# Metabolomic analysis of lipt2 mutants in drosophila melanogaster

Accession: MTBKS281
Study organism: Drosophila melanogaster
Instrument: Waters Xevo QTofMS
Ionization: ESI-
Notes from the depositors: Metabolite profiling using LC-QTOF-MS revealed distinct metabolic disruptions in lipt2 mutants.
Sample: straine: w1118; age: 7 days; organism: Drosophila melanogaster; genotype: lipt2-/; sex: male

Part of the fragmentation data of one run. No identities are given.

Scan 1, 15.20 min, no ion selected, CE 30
99.929 / 18;
100.933 / 56;
130.944 / 35;
134.893 / 20;
227.200 / 100;
228.203 / 15;
253.219 / 19;
255.230 / 9;
279.233 / 49;
280.234 / 11;
283.265 / 11;
476.285 / 12;
504.307 / 12;
714.499 / 11

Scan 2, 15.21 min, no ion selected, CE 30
99.923 / 8;
100.933 / 32;
130.943 / 18;
134.894 / 7;
227.201 / 100;
228.204 / 18;
253.220 / 6;
277.214 / 14;
279.234 / 26;
280.241 / 5;
283.263 / 4;
476.282 / 5;
504.311 / 6;
714.516 / 6

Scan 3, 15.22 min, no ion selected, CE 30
99.926 / 8;
100.934 / 29;
101.935 / 4;
130.943 / 14;
134.895 / 8;
227.200 / 100;
228.207 / 17;
253.218 / 10;
277.220 / 21;
278.221 / 6;
279.233 / 17;
283.267 / 4;
504.310 / 5;
714.506 / 5

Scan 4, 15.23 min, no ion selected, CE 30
99.926 / 12;
100.934 / 51;
130.944 / 31;
134.895 / 14;
227.201 / 95;
228.205 / 14;
253.217 / 100;
254.220 / 19;
255.231 / 8;
277.217 / 28;
279.234 / 24;
283.264 / 9;
504.303 / 7;
714.499 / 7

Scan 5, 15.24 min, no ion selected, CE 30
99.927 / 5;
100.934 / 17;
130.945 / 9;
134.896 / 6;
227.201 / 12;
253.216 / 100;
254.222 / 20;
255.230 / 5;
277.216 / 5;
279.235 / 7;
283.264 / 3;
307.230 / 14;
308.235 / 3;
712.484 / 3

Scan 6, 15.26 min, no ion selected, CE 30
99.928 / 3;
100.934 / 14;
130.945 / 7;
134.895 / 4;
227.204 / 3;
253.216 / 100;
253.496 / 3;
254.223 / 20;
255.230 / 5;
279.233 / 4;
307.228 / 28;
308.233 / 6;
712.488 / 3;
714.506 / 2

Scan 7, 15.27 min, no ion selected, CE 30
99.926 / 5;
100.933 / 19;
130.945 / 9;
134.895 / 4;
241.219 / 3;
253.216 / 100;
253.490 / 3;
254.224 / 21;
255.235 / 5;
279.232 / 7;
283.261 / 2;
307.227 / 36;
308.232 / 8;
712.499 / 3

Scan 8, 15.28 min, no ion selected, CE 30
99.926 / 11;
100.933 / 30;
130.943 / 18;
134.892 / 8;
241.216 / 7;
253.217 / 100;
254.220 / 19;
255.231 / 9;
279.234 / 41;
280.234 / 8;
283.266 / 5;
307.229 / 48;
308.230 / 11;
712.493 / 6

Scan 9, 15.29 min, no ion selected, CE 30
99.926 / 6;
100.933 / 23;
130.944 / 12;
134.894 / 6;
241.216 / 6;
253.216 / 33;
254.217 / 5;
255.232 / 5;
279.232 / 100;
280.237 / 19;
281.247 / 14;
283.259 / 4;
307.228 / 19;
712.493 / 4

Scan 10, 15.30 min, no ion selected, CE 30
99.928 / 4;
100.933 / 13;
130.945 / 7;
134.894 / 3;
241.216 / 3;
253.219 / 6;
255.232 / 3;
279.232 / 100;
279.525 / 3;
280.240 / 22;
281.249 / 13;
283.267 / 3;
307.230 / 5;
478.291 / 3

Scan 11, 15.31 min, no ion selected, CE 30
99.926 / 5;
100.934 / 14;
130.942 / 7;
134.893 / 3;
253.219 / 4;
255.234 / 3;
279.231 / 100;
279.528 / 3;
280.236 / 22;
281.248 / 14;
282.257 / 2;
283.261 / 2;
307.230 / 2;
478.296 / 3

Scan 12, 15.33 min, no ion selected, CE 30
99.926 / 6;
100.934 / 19;
130.944 / 9;
134.895 / 5;
253.218 / 4;
255.234 / 4;
267.236 / 5;
279.232 / 100;
280.238 / 21;
281.248 / 14;
282.247 / 3;
283.264 / 4;
478.297 / 4;
740.526 / 3
